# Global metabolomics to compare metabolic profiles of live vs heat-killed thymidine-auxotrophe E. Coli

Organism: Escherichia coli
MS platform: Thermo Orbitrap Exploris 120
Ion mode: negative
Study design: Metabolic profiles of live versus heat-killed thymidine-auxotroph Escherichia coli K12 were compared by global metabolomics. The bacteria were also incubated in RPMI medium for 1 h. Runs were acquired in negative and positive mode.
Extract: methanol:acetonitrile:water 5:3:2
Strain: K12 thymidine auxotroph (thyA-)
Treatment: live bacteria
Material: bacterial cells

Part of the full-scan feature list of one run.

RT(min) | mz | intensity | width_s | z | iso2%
0.59 | 327.076 | 1.3e5 | 1 | - | -
0.59 | 193.816 | 1.0e5 | 2 | - | -
0.59 | 577.084 | 7.7e4 | 2 | - | -
0.60 | 307.074 | 6.8e5 | 1 | - | -
0.60 | 613.160 | 4.8e5 | 1 | - | -
0.60 | 406.002 | 3.6e5 | 1 | - | -
0.60 | 76.519 | 2.7e5 | 1 | - | -
0.60 | 215.067 | 1.7e5 | 1 | - | -
0.60 | 201.071 | 5.3e4 | 2 | - | -
0.60 | 155.010 | 5.0e5 | 1 | - | -
0.60 | 448.017 | 4.8e5 | 1 | - | -
0.60 | 159.078 | 3.8e5 | 1 | - | -
0.60 | 320.092 | 3.7e5 | 1 | - | -
0.60 | 274.887 | 3.3e5 | 1 | - | -
0.60 | 111.020 | 2.6e5 | 2 | - | -
0.60 | 204.004 | 1.9e5 | 2 | - | -
0.60 | 210.931 | 1.4e5 | 2 | - | -
0.60 | 379.083 | 7.0e4 | 2 | - | -
0.60 | 310.102 | 6.3e5 | 1 | - | -
0.60 | 156.925 | 6.0e5 | 1 | - | -
0.60 | 96.922 | 5.3e5 | 1 | - | -
0.60 | 150.887 | 3.3e5 | 1 | - | -
0.60 | 546.090 | 2.9e5 | 1 | - | -
0.60 | 74.025 | 1.1e5 | 2 | - | -
0.61 | 244.898 | 3.7e5 | 1 | - | -
0.61 | 258.913 | 3.1e5 | 1 | - | -
0.61 | 396.046 | 2.8e5 | 1 | - | -
0.61 | 145.098 | 2.6e5 | 8 | - | -
0.61 | 310.906 | 2.3e5 | 1 | - | -
0.61 | 410.062 | 2.3e5 | 1 | - | -
0.61 | 242.919 | 2.0e5 | 1 | - | -
0.61 | 377.086 | 1.9e5 | 3 | - | -
0.61 | 350.040 | 1.9e5 | 1 | - | -
0.61 | 88.040 | 1.5e5 | 2 | - | -
0.61 | 344.032 | 1.5e5 | 1 | - | -
0.61 | 326.092 | 1.3e5 | 1 | - | -
0.61 | 203.057 | 1.2e5 | 2 | - | -
0.61 | 282.958 | 7.1e5 | 2 | - | -
0.61 | 268.942 | 5.7e5 | 3 | - | -
0.61 | 260.976 | 4.3e5 | 2 | - | -
0.61 | 324.922 | 3.9e5 | 1 | - | -
0.61 | 268.960 | 3.5e5 | 2 | - | -
0.61 | 338.937 | 3.3e5 | 1 | - | -
0.61 | 246.960 | 2.8e5 | 3 | - | -
0.61 | 326.919 | 2.5e5 | 1 | - | -
0.61 | 254.926 | 2.4e5 | 6 | - | -
0.61 | 350.089 | 2.3e5 | 1 | - | -
0.61 | 256.934 | 2.2e5 | 1 | - | -
0.61 | 340.934 | 2.2e5 | 1 | - | -
0.61 | 404.532 | 2.2e5 | 1 | - | -
0.61 | 406.925 | 2.1e5 | 1 | - | -
0.61 | 336.074 | 2.0e5 | 1 | - | -
0.61 | 432.044 | 1.9e5 | 1 | - | -
0.61 | 420.940 | 1.8e5 | 2 | - | -
0.61 | 340.916 | 1.8e5 | 2 | - | -
0.61 | 326.901 | 1.7e5 | 1 | - | -
0.61 | 418.028 | 1.6e5 | 1 | - | -
0.61 | 422.937 | 1.3e5 | 1 | - | -
0.61 | 258.931 | 1.3e5 | 2 | - | -
0.61 | 422.920 | 1.2e5 | 2 | - | -
0.61 | 186.957 | 1.1e5 | 2 | - | -
0.61 | 408.904 | 1.1e5 | 1 | - | -
0.61 | 340.895 | 8.9e4 | 2 | - | -
0.61 | 342.875 | 6.6e4 | 2 | - | -
0.62 | 444.985 | 7.3e5 | 1 | - | -
0.62 | 334.951 | 7.0e5 | 2 | - | -
0.62 | 512.972 | 5.0e5 | 1 | - | -
0.62 | 526.988 | 4.4e5 | 1 | - | -
0.62 | 416.954 | 4.1e5 | 2 | - | -
0.62 | 252.947 | 4.0e5 | 2 | - | -
0.62 | 282.976 | 3.9e5 | 2 | - | -
0.62 | 364.961 | 3.6e5 | 2 | - | -
0.62 | 498.957 | 3.4e5 | 1 | - | -
0.62 | 350.945 | 3.3e5 | 3 | - | -
0.62 | 198.976 | 3.3e5 | 2 | - | -
0.62 | 432.966 | 2.5e5 | 1 | - | -
0.62 | 446.964 | 2.5e5 | 1 | - | -
0.62 | 432.948 | 2.5e5 | 2 | - | -
0.62 | 184.960 | 2.4e5 | 2 | - | -
0.62 | 580.960 | 2.3e5 | 1 | - | -
0.62 | 596.934 | 2.1e5 | 1 | - | -
0.62 | 296.953 | 2.1e5 | 2 | - | -
0.62 | 446.982 | 2.1e5 | 1 | - | -
0.62 | 608.991 | 2.0e5 | 1 | - | -
0.62 | 514.969 | 1.9e5 | 1 | - | -
0.62 | 298.932 | 1.9e5 | 4 | - | -
0.62 | 284.916 | 1.8e5 | 6 | - | -
0.62 | 662.963 | 1.6e5 | 2 | - | -
0.62 | 380.953 | 1.6e5 | 2 | - | -
0.62 | 254.945 | 1.4e5 | 1 | - | -
0.62 | 676.979 | 1.4e5 | 1 | - | -
0.62 | 410.987 | 1.4e5 | 1 | - | -
0.62 | 418.950 | 1.4e5 | 2 | - | -
0.62 | 496.046 | 1.2e5 | 1 | - | -
0.62 | 514.951 | 1.2e5 | 2 | - | -
0.62 | 200.973 | 1.1e5 | 2 | - | -
0.62 | 418.933 | 1.1e5 | 3 | - | -
0.62 | 478.975 | 9.8e4 | 6 | - | -
0.62 | 500.953 | 9.3e4 | 2 | - | -
0.62 | 500.936 | 9.2e4 | 2 | - | -
0.62 | 354.911 | 8.6e4 | 2 | - | -
0.62 | 486.937 | 8.4e4 | 2 | - | -
0.62 | 506.899 | 7.3e4 | 2 | - | -
0.62 | 170.944 | 7.2e4 | 4 | - | -
0.62 | 504.902 | 6.2e4 | 2 | - | -
0.62 | 508.985 | 6.8e5 | 1 | - | -
0.62 | 620.978 | 6.5e5 | 1 | - | -
0.62 | 649.009 | 6.0e5 | 1 | - | -
0.62 | 701.023 | 5.4e5 | 1 | - | -
0.62 | 687.007 | 4.7e5 | 1 | - | -
0.62 | 702.981 | 4.5e5 | 1 | - | -
0.62 | 716.997 | 4.3e5 | 1 | - | -
0.62 | 528.946 | 4.2e5 | 1 | - | -
0.62 | 442.956 | 3.9e5 | 2 | - | -
0.62 | 364.940 | 3.9e5 | 2 | - | -
0.62 | 446.943 | 3.8e5 | 2 | - | -
0.62 | 594.976 | 3.7e5 | 1 | - | -
0.62 | 414.043 | 3.6e5 | 1 | - | -
0.62 | 378.956 | 3.5e5 | 2 | - | -
0.62 | 590.989 | 3.4e5 | 2 | - | -
0.62 | 715.039 | 3.3e5 | 1 | - | -
0.62 | 460.959 | 3.3e5 | 2 | - | -
0.62 | 542.962 | 3.0e5 | 1 | - | -
0.62 | 428.059 | 2.9e5 | 1 | - | -
0.62 | 263.013 | 2.9e5 | 6 | - | -
0.62 | 610.949 | 2.9e5 | 2 | - | -
0.62 | 731.013 | 2.6e5 | 1 | - | -
0.62 | 330.964 | 2.5e5 | 3 | - | -
0.62 | 514.931 | 2.4e5 | 2 | - | -
0.62 | 672.992 | 2.3e5 | 1 | - | -
0.62 | 692.952 | 2.3e5 | 1 | - | -
0.62 | 336.948 | 2.2e5 | 1 | - | -
0.62 | 412.967 | 2.2e5 | 2 | - | -
0.62 | 432.927 | 2.2e5 | 2 | - | -
0.62 | 624.965 | 2.1e5 | 1 | - | -
0.62 | 494.970 | 1.9e5 | 2 | - | -
0.62 | 336.930 | 1.8e5 | 3 | - | -
0.62 | 350.924 | 1.8e5 | 3 | - | -
0.62 | 678.937 | 1.8e5 | 2 | - | -
0.62 | 688.965 | 1.7e5 | 2 | - | -
0.62 | 427.019 | 1.6e5 | 2 | - | -
0.62 | 366.937 | 1.6e5 | 2 | - | -
0.62 | 510.944 | 1.5e5 | 2 | - | -
0.62 | 282.937 | 1.5e5 | 3 | - | -
0.62 | 648.947 | 1.5e5 | 2 | - | -
0.62 | 783.026 | 1.4e5 | 1 | - | -
0.62 | 544.920 | 1.4e5 | 2 | - | -
0.62 | 784.984 | 1.4e5 | 1 | - | -
0.62 | 462.956 | 1.4e5 | 1 | - | -
0.62 | 622.936 | 1.4e5 | 2 | - | -
0.62 | 530.943 | 1.3e5 | 2 | - | -
0.62 | 592.947 | 1.3e5 | 2 | - | -
0.62 | 530.905 | 1.3e5 | 2 | - | -
0.62 | 582.918 | 1.2e5 | 2 | - | -
0.62 | 238.932 | 1.2e5 | 4 | - | -
0.62 | 462.917 | 1.2e5 | 2 | - | -
0.62 | 530.925 | 1.2e5 | 1 | - | -
0.62 | 462.938 | 1.2e5 | 2 | - | -
0.62 | 544.941 | 1.2e5 | 1 | - | -
0.62 | 124.002 | 1.1e5 | 2 | - | -
0.62 | 612.946 | 1.1e5 | 2 | - | -
0.62 | 516.928 | 1.1e5 | 2 | - | -
0.62 | 528.985 | 1.1e5 | 2 | - | -
0.62 | 612.908 | 1.0e5 | 2 | - | -
0.62 | 706.968 | 1.0e5 | 1 | - | -
0.62 | 186.939 | 9.3e4 | 3 | - | -
0.62 | 109.041 | 9.2e4 | 4 | - | -
0.62 | 516.910 | 9.2e4 | 3 | - | -
0.62 | 418.912 | 8.9e4 | 3 | - | -
0.62 | 422.899 | 8.9e4 | 1 | - | -
0.62 | 268.921 | 8.6e4 | 3 | - | -
0.62 | 510.062 | 8.5e4 | 1 | - | -
0.62 | 352.921 | 8.0e4 | 2 | - | -
0.62 | 642.981 | 7.8e4 | 2 | - | -
0.62 | 502.911 | 6.8e4 | 3 | - | -
0.62 | 702.898 | 6.5e4 | 2 | - | -
0.63 | 266.070 | 6.7e5 | 1 | - | -
0.63 | 292.966 | 5.5e5 | 2 | - | -
0.63 | 568.965 | 4.4e5 | 1 | - | -
0.63 | 524.959 | 4.0e5 | 2 | - | -
0.63 | 486.962 | 4.0e5 | 2 | - | -
0.63 | 404.958 | 3.9e5 | 2 | - | -
0.63 | 360.953 | 3.9e5 | 2 | - | -
0.63 | 582.980 | 3.7e5 | 1 | - | -
0.63 | 418.974 | 3.6e5 | 2 | - | -
0.63 | 650.968 | 3.2e5 | 1 | - | -
0.63 | 606.963 | 3.2e5 | 2 | - | -
0.63 | 636.952 | 3.0e5 | 1 | - | -
0.63 | 227.101 | 2.9e5 | 3 | - | -
0.63 | 500.977 | 2.8e5 | 1 | - | -
0.63 | 554.949 | 2.7e5 | 1 | - | -
0.63 | 472.946 | 2.6e5 | 2 | - | -
0.63 | 238.994 | 2.6e5 | 2 | - | -
0.63 | 322.955 | 2.2e5 | 2 | - | -
0.63 | 380.935 | 1.9e5 | 2 | - | -
0.63 | 224.978 | 1.9e5 | 5 | - | -
0.63 | 540.933 | 1.9e5 | 1 | - | -
0.63 | 366.919 | 1.8e5 | 2 | - | -
0.63 | 390.943 | 1.7e5 | 2 | - | -
0.63 | 664.983 | 1.7e5 | 1 | - | -
0.63 | 732.971 | 1.7e5 | 1 | - | -
0.63 | 448.940 | 1.5e5 | 2 | - | -
0.63 | 718.955 | 1.5e5 | 1 | - | -
0.63 | 576.973 | 1.5e5 | 2 | - | -
0.63 | 448.922 | 1.4e5 | 2 | - | -
0.63 | 278.950 | 1.4e5 | 6 | - | -
0.63 | 428.941 | 1.3e5 | 5 | - | -
0.63 | 704.939 | 1.2e5 | 1 | - | -
0.63 | 228.031 | 1.2e5 | 2 | - | -
0.63 | 576.952 | 1.1e5 | 5 | - | -
0.63 | 708.926 | 1.1e5 | 2 | - | -
0.63 | 560.978 | 1.1e5 | 2 | - | -
0.63 | 500.915 | 9.8e4 | 2 | - | -
0.63 | 495.006 | 9.8e4 | 5 | - | -
0.63 | 558.936 | 9.4e4 | 1 | - | -
0.63 | 584.938 | 9.3e4 | 2 | - | -
0.63 | 185.043 | 9.1e4 | 4 | - | -
0.63 | 476.933 | 8.8e4 | 2 | - | -
0.63 | 352.903 | 8.8e4 | 6 | - | -
0.63 | 674.949 | 8.7e4 | 2 | - | -
0.63 | 308.980 | 8.5e4 | 2 | - | -
0.63 | 612.928 | 8.4e4 | 1 | - | -
0.63 | 590.967 | 8.1e4 | 2 | - | -
0.63 | 434.907 | 7.5e4 | 4 | - | -
0.63 | 222.050 | 7.4e4 | 2 | - | -
0.63 | 127.997 | 6.4e4 | 5 | - | -
0.63 | 154.062 | 2.4e5 | 2 | - | -
0.63 | 336.971 | 1.8e5 | 2 | - | -
0.63 | 394.929 | 1.1e5 | 2 | - | -
0.63 | 494.949 | 1.1e5 | 2 | - | -
0.63 | 118.016 | 8.2e4 | 29 | - | -
0.63 | 173.104 | 7.9e4 | 5 | - | -
0.63 | 118.931 | 7.6e4 | 4 | - | -
0.63 | 298.950 | 7.2e4 | 2 | - | -
0.63 | 210.963 | 6.8e4 | 5 | - | -
0.63 | 480.954 | 6.3e4 | 5 | - | -
0.64 | 730.089 | 5.3e5 | 1 | - | -
0.64 | 540.054 | 5.2e5 | 1 | - | -
0.64 | 744.105 | 3.3e5 | 1 | - | -
0.64 | 144.973 | 9.6e4 | 6 | - | -
0.64 | 630.023 | 8.7e4 | 1 | - | -
0.64 | 260.872 | 6.1e4 | 1 | - | -
0.64 | 71.014 | 5.7e4 | 5 | - | -
0.64 | 86.025 | 5.4e4 | 5 | - | -
0.64 | 213.086 | 2.8e5 | 6 | - | -
0.64 | 193.072 | 2.1e5 | 1 | - | -
0.64 | 229.048 | 1.1e5 | 1 | - | -
0.64 | 270.900 | 1.0e5 | 6 | - | -
0.64 | 336.909 | 5.6e4 | 3 | - | -
0.65 | 114.990 | 8.1e4 | 6 | - | -
0.65 | 175.061 | 7.8e4 | 1 | - | -
0.65 | 97.029 | 5.3e4 | 2 | - | -
0.65 | 116.072 | 4.0e5 | 1 | - | -
0.65 | 184.059 | 2.9e5 | 1 | - | -
0.65 | 85.029 | 1.1e5 | 3 | - | -
0.65 | 97.041 | 7.6e4 | 3 | - | -
0.65 | 119.024 | 5.9e4 | 8 | - | -
0.66 | 414.547 | 5.4e5 | 1 | - | -
0.66 | 328.045 | 5.4e5 | 1 | - | -
0.66 | 150.042 | 3.9e5 | 1 | - | -
0.66 | 179.007 | 3.7e5 | 1 | - | -
0.66 | 273.084 | 3.6e5 | 1 | - | -
0.66 | 103.040 | 3.2e5 | 19 | - | -
0.66 | 246.017 | 2.7e5 | 1 | - | -
0.66 | 342.567 | 2.5e5 | 1 | - | -
0.66 | 99.009 | 2.1e5 | 1 | - | -
0.66 | 198.075 | 2.1e5 | 2 | - | -
0.66 | 203.092 | 2.0e5 | 1 | - | -
0.66 | 357.089 | 1.9e5 | 1 | - | -
0.66 | 800.282 | 1.9e5 | 1 | - | -
0.66 | 243.062 | 1.7e5 | 1 | - | -
0.66 | 282.084 | 1.5e5 | 1 | - | -
0.66 | 267.074 | 1.4e5 | 1 | - | -
0.66 | 112.023 | 1.1e5 | 1 | - | -
0.66 | 410.564 | 8.3e4 | 1 | - | -
0.66 | 143.071 | 7.8e4 | 4 | - | -
0.66 | 422.534 | 6.8e4 | 2 | - | -
0.66 | 274.177 | 3.5e5 | 1 | - | -
0.66 | 113.989 | 1.5e5 | 7 | - | -
0.67 | 130.087 | 2.7e5 | 2 | - | -
0.67 | 180.973 | 2.4e5 | 7 | - | -
0.67 | 212.090 | 1.3e5 | 2 | - | -
0.67 | 182.046 | 9.5e4 | 1 | - | -
0.67 | 266.089 | 7.4e4 | 3 | - | -
0.67 | 630.924 | 6.6e4 | 4 | - | -
0.67 | 417.571 | 5.6e4 | 2 | - | -
0.67 | 302.066 | 5.0e4 | 2 | - | -
0.67 | 100.934 | 5.7e5 | 5 | - | -
0.67 | 130.944 | 5.4e5 | 5 | - | -
0.67 | 312.095 | 4.0e5 | 4 | 1 | -
0.67 | 360.990 | 1.3e5 | 6 | - | -
0.67 | 239.078 | 9.1e4 | 3 | - | -
0.67 | 158.939 | 7.2e4 | 3 | - | -
0.67 | 131.944 | 7.0e4 | 4 | - | -
0.67 | 450.944 | 6.8e4 | 5 | - | -
0.67 | 326.111 | 6.4e4 | 1 | - | -
0.67 | 292.940 | 6.2e4 | 4 | - | -
0.67 | 458.968 | 5.6e4 | 2 | - | -
0.68 | 181.009 | 3.9e5 | 8 | - | -
0.68 | 128.960 | 3.6e5 | 7 | - | -
0.68 | 115.921 | 3.2e5 | 5 | - | -
0.68 | 345.016 | 3.0e5 | 6 | - | -
0.68 | 316.984 | 2.8e5 | 5 | - | -
0.68 | 413.003 | 2.3e5 | 6 | - | -
0.68 | 248.960 | 1.8e5 | 6 | - | -
0.68 | 398.988 | 1.8e5 | 5 | - | -
0.68 | 428.977 | 1.5e5 | 6 | - | -
0.68 | 121.030 | 1.3e5 | 6 | - | -
0.68 | 562.936 | 1.0e5 | 4 | - | -
0.68 | 510.980 | 9.8e4 | 5 | - | -
0.68 | 658.955 | 7.7e4 | 2 | - | -
0.68 | 532.947 | 7.1e4 | 5 | - | -
0.68 | 524.996 | 6.5e4 | 2 | - | -
0.68 | 649.009 | 5.7e4 | 1 | - | -
0.68 | 387.115 | 5.3e4 | 3 | - | -
0.68 | 322.995 | 5.0e4 | 2 | - | -
0.68 | 346.974 | 2.1e5 | 5 | - | -
0.68 | 396.972 | 1.4e5 | 7 | - | -
0.68 | 278.987 | 1.0e5 | 5 | - | -
0.68 | 496.965 | 9.2e4 | 4 | - | -
0.68 | 546.962 | 9.0e4 | 4 | - | -
0.68 | 426.962 | 8.4e4 | 5 | - | -
0.68 | 480.991 | 8.0e4 | 4 | - | -
0.68 | 346.938 | 7.9e4 | 4 | - | -
0.68 | 430.935 | 6.9e4 | 3 | - | -
0.68 | 616.908 | 6.5e4 | 4 | - | -
0.68 | 524.876 | 6.2e4 | 2 | - | -
0.68 | 614.950 | 5.7e4 | 4 | - | -
0.68 | 308.980 | 5.2e4 | 2 | - | -
0.69 | 99.006 | 6.9e5 | 7 | - | -
0.69 | 331.000 | 4.3e5 | 6 | - | -
0.69 | 414.962 | 1.3e5 | 5 | - | -
0.69 | 464.959 | 9.9e4 | 5 | - | -
0.69 | 644.939 | 8.0e4 | 3 | - | -
0.69 | 332.958 | 1.6e5 | 5 | - | -
0.69 | 382.956 | 1.4e5 | 4 | - | -
0.69 | 480.933 | 1.1e5 | 6 | - | -
0.69 | 317.977 | 1.0e5 | 8 | - | -
0.69 | 318.943 | 8.0e4 | 4 | - | -
0.69 | 534.905 | 7.5e4 | 5 | - | -
0.69 | 518.931 | 6.4e4 | 3 | - | -
0.69 | 646.898 | 6.3e4 | 2 | - | -
0.69 | 466.975 | 6.2e4 | 3 | - | -
0.69 | 482.949 | 5.8e4 | 3 | - | -
0.69 | 384.966 | 5.7e4 | 4 | - | -
0.69 | 344.958 | 5.2e4 | 3 | - | -
0.69 | 296.100 | 5.2e4 | 2 | - | -
0.69 | 248.997 | 3.1e5 | 7 | - | -
0.69 | 302.969 | 1.6e5 | 4 | - | -
0.69 | 246.981 | 1.2e5 | 5 | - | -
0.69 | 548.921 | 9.4e4 | 5 | - | -
0.69 | 264.971 | 9.1e4 | 5 | - | -
0.69 | 328.984 | 8.5e4 | 4 | - | -
0.69 | 316.979 | 8.2e4 | 6 | - | -
0.69 | 578.910 | 5.8e4 | 5 | - | -
0.69 | 564.895 | 5.7e4 | 4 | - | -
0.69 | 496.907 | 5.1e4 | 4 | - | -
0.69 | 322.914 | 5.0e4 | 5 | - | -
0.70 | 220.965 | 8.5e4 | 5 | - | -
0.70 | 262.955 | 7.8e4 | 5 | - | -
0.70 | 141.024 | 4.9e4 | 2 | - | -
0.70 | 166.994 | 3.9e5 | 7 | - | -
0.70 | 234.981 | 2.0e5 | 5 | - | -
0.70 | 93.021 | 1.7e5 | 20 | - | -
0.70 | 303.961 | 9.5e4 | 9 | - | -
0.70 | 384.973 | 8.3e4 | 4 | - | -
0.70 | 412.946 | 8.0e4 | 5 | - | -
0.71 | 84.991 | 4.9e5 | 6 | - | -
0.71 | 134.047 | 4.1e5 | 4 | - | -
0.71 | 152.978 | 1.6e5 | 5 | - | -
0.71 | 368.940 | 1.1e5 | 4 | - | -
0.71 | 330.943 | 8.6e4 | 4 | - | -
0.71 | 400.946 | 7.3e4 | 5 | - | -
0.71 | 314.969 | 1.2e5 | 4 | - | -
0.71 | 398.930 | 8.7e4 | 4 | - | -
0.71 | 466.918 | 7.8e4 | 5 | - | -
0.71 | 436.928 | 5.9e4 | 4 | - | -
0.71 | 520.889 | 5.1e4 | 3 | - | -
0.72 | 99.006 | 6.5e5 | 2 | - | -
0.72 | 232.966 | 2.0e5 | 5 | - | -
0.72 | 384.914 | 7.3e4 | 4 | - | -
0.72 | 250.955 | 7.0e4 | 5 | - | -
0.72 | 142.020 | 5.0e5 | 2 | - | -
0.72 | 89.024 | 1.8e5 | 2 | - | -
0.72 | 248.939 | 1.3e5 | 4 | - | -
0.72 | 300.953 | 1.1e5 | 5 | - | -
0.72 | 302.963 | 8.1e4 | 7 | - | -
0.72 | 286.937 | 7.6e4 | 4 | - | -
0.72 | 288.953 | 6.6e4 | 5 | - | -
0.72 | 302.911 | 5.3e4 | 3 | - | -
0.72 | 354.925 | 5.2e4 | 3 | - | -
0.72 | 272.958 | 4.9e4 | 4 | - | -
0.73 | 218.950 | 1.5e5 | 4 | - | -
0.73 | 234.924 | 9.9e4 | 4 | - | -
0.73 | 316.927 | 9.5e4 | 4 | - | -
0.73 | 190.955 | 7.7e4 | 3 | - | -
0.73 | 172.958 | 5.0e4 | 5 | - | -
0.74 | 160.936 | 3.0e5 | 1 | - | -
0.74 | 159.939 | 7.8e4 | 1 | - | -
0.74 | 204.971 | 5.0e4 | 5 | - | -
